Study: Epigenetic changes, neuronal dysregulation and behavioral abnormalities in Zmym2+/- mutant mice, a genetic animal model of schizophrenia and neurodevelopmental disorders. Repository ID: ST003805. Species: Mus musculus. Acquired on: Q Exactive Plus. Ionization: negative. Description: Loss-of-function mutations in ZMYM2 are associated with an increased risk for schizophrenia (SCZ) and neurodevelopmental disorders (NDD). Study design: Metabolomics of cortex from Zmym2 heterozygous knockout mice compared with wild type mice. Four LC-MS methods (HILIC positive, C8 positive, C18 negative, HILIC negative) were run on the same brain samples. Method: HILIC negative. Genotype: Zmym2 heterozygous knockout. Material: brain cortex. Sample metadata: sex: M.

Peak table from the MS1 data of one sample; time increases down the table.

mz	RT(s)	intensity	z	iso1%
101.036	21	6.6e5	-	-
85.041	21	4.5e5	-	-
115.921	21	3.7e5	-	-
88.041	21	2.8e5	-	-
112.016	21	2.5e5	-	-
123.012	21	2.2e5	-	-
99.020	21	1.7e5	-	-
127.026	21	1.7e5	-	-
110.000	21	1.7e5	-	-
84.020	21	1.4e5	-	-
73.030	22	2.3e5	-	-
121.030	22	1.3e5	-	-
123.057	22	2.2e5	-	-
109.996	22	2.1e5	-	-
78.967	22	2.1e5	-	-
112.052	22	6.1e5	-	-
119.017	22	6.0e5	-	-
116.929	22	5.1e5	-	-
123.012	22	1.1e6	-	-
73.030	22	2.6e5	-	-
95.997	22	2.6e5	-	-
194.940	22	1.3e5	-	-
91.985	22	1.3e5	1	14
110.993	22	1.3e5	-	-
176.984	23	1.6e5	-	-
100.934	23	3.8e5	-	-
123.057	23	2.7e5	1	10
95.997	24	3.5e5	-	-
136.937	24	1.7e5	-	-
123.012	24	1.0e6	-	-
116.929	25	4.2e5	-	-
97.988	25	8.9e5	-	-
173.958	25	4.7e5	-	-
123.057	25	2.7e5	-	-
182.979	26	4.6e5	-	-
100.934	26	3.9e5	-	-
123.012	26	9.2e5	-	-
73.030	26	2.7e5	-	-
99.006	27	1.9e5	-	-
119.017	27	6.3e5	-	-
169.963	27	4.2e5	-	-
123.056	27	3.0e5	-	-
201.989	27	1.9e5	-	-
215.005	27	1.5e5	-	-
130.087	28	1.7e5	-	-
95.997	28	3.0e5	-	-
105.046	28	1.4e5	-	-
173.958	28	5.3e5	-	-
100.934	29	3.4e5	-	-
97.988	29	9.0e5	-	-
73.030	29	2.5e5	-	-
169.963	29	4.5e5	-	-
77.970	29	2.1e5	-	-
123.012	30	8.3e5	-	-
170.960	30	3.0e5	-	-
246.941	30	3.0e5	-	-
73.030	30	2.6e5	-	-
134.000	30	2.5e5	-	-
202.986	30	1.3e5	-	-
175.051	30	1.2e5	-	-
97.988	31	8.9e5	1	5
95.997	31	2.8e5	-	-
155.010	32	1.0e6	-	-
100.934	32	3.4e5	-	-
123.056	32	2.7e5	-	-
173.958	33	5.8e5	-	-
73.030	33	2.8e5	-	-
174.059	33	1.3e5	-	-
121.944	33	1.3e5	-	-
100.934	33	3.2e5	-	-
149.995	33	1.4e5	-	-
73.030	33	2.5e5	-	-
95.997	34	3.2e5	-	-
136.937	34	2.0e5	-	-
90.986	34	1.5e6	-	-
155.010	34	1.0e6	-	-
95.997	35	2.8e5	-	-
123.056	37	2.7e5	-	-
141.017	37	1.1e6	-	-
97.988	37	9.1e5	-	-
136.937	38	1.6e5	-	-
160.912	38	6.6e5	-	-
73.030	38	2.7e5	-	-
123.012	38	7.0e5	-	-
187.973	38	6.0e5	-	-
95.997	38	3.0e5	-	-
267.036	39	2.1e5	-	-
285.047	39	5.9e5	1	7
100.934	40	3.0e5	-	-
113.022	40	1.8e5	-	-
232.925	40	8.2e5	-	-
123.056	40	2.9e5	-	-
94.981	41	1.1e6	-	-
97.988	41	8.9e5	-	-
119.947	41	2.7e5	-	-
257.047	41	1.4e5	-	-
155.947	41	8.6e5	1	14
254.961	41	1.6e5	-	-
136.937	41	1.5e5	-	-
173.958	42	6.2e5	-	-
188.971	42	4.3e5	-	-
253.021	42	3.5e5	-	-
95.997	43	3.1e5	-	-
73.029	43	2.4e5	-	-
292.892	43	2.4e5	-	-
100.934	43	3.0e5	-	-
73.030	44	2.2e5	-	-
90.986	44	1.3e6	-	-
299.063	45	2.0e5	-	-
123.056	46	2.7e5	-	-
119.947	46	2.4e5	-	-
204.971	46	1.5e5	-	-
136.937	46	1.4e5	-	-
90.986	47	1.2e6	-	-
155.010	47	9.9e5	-	-
73.030	48	2.6e5	-	-
97.988	49	8.9e5	-	-
123.056	49	3.0e5	-	-
95.997	49	2.9e5	-	-
116.973	49	2.0e5	-	-
177.040	49	5.0e5	-	-
276.943	49	1.7e5	-	-
77.970	49	1.6e5	-	-
94.981	49	9.3e5	-	-
146.966	49	1.4e6	-	-
155.947	49	8.2e5	-	-
95.997	50	3.1e5	-	-
123.056	50	2.7e5	-	-
136.937	50	1.5e5	-	-
141.017	51	1.2e6	-	-
123.012	52	6.0e5	-	-
123.056	52	2.7e5	-	-
89.024	52	4.4e5	-	-
146.966	52	1.4e6	-	-
156.944	52	5.6e5	-	-
90.986	53	1.3e6	1	1
94.981	53	1.0e6	-	-
73.030	53	2.8e5	-	-
77.970	53	1.7e5	-	-
233.924	53	1.4e5	1	18
136.937	53	1.8e5	-	-
100.934	54	3.1e5	-	-
95.997	55	2.7e5	-	-
73.030	55	2.5e5	1	5
160.912	55	6.1e5	-	-
90.986	55	1.2e6	-	-
141.017	56	1.2e6	-	-
97.988	56	8.7e5	-	-
143.992	56	1.5e5	-	-
146.966	57	1.4e6	-	-
169.963	57	4.2e5	-	-
97.988	57	9.1e5	-	-
155.010	58	1.0e6	-	-
174.955	58	4.1e5	-	-
173.958	58	6.0e5	-	-
123.057	58	3.0e5	1	9
160.912	59	6.2e5	-	-
95.997	59	2.9e5	-	-
141.017	59	1.2e6	-	-
99.006	59	2.0e5	-	-
90.986	60	1.0e6	-	-
155.947	60	7.6e5	-	-
703.555	60	6.5e5	-	-
123.012	60	4.9e5	-	-
100.934	60	3.5e5	-	-
123.056	60	2.7e5	-	-
283.265	60	6.8e5	1	21
73.029	60	2.6e5	-	-
701.540	60	1.7e5	1	51
97.988	60	8.2e5	-	-
173.958	60	4.9e5	-	-
675.524	60	1.6e5	1	42
704.559	61	3.2e5	1	25
95.997	61	2.7e5	-	-
165.041	61	1.3e5	-	-
73.029	62	2.6e5	-	-
307.192	62	1.6e5	1	24
600.515	62	4.5e5	1	36
706.639	62	1.9e5	1	45
598.498	62	1.9e5	-	-
652.591	62	1.9e5	1	41
625.520	62	7.2e5	1	42
117.046	62	7.1e5	1	7
210.104	62	2.8e5	1	14
596.527	63	1.8e5	-	-
108.996	63	1.4e6	-	-
141.017	63	1.1e6	-	-
562.522	63	8.9e5	1	45
123.012	63	3.7e5	-	-
599.502	63	1.6e5	-	-
97.988	63	7.8e5	-	-
281.108	63	5.1e5	1	13
251.097	63	4.1e5	1	10
543.296	63	3.5e5	1	31
263.098	63	2.7e5	1	13
223.029	63	2.3e5	-	-
233.087	63	1.9e5	1	17
461.291	63	2.1e5	1	29
437.292	64	1.1e6	1	25
324.291	64	3.8e5	1	23
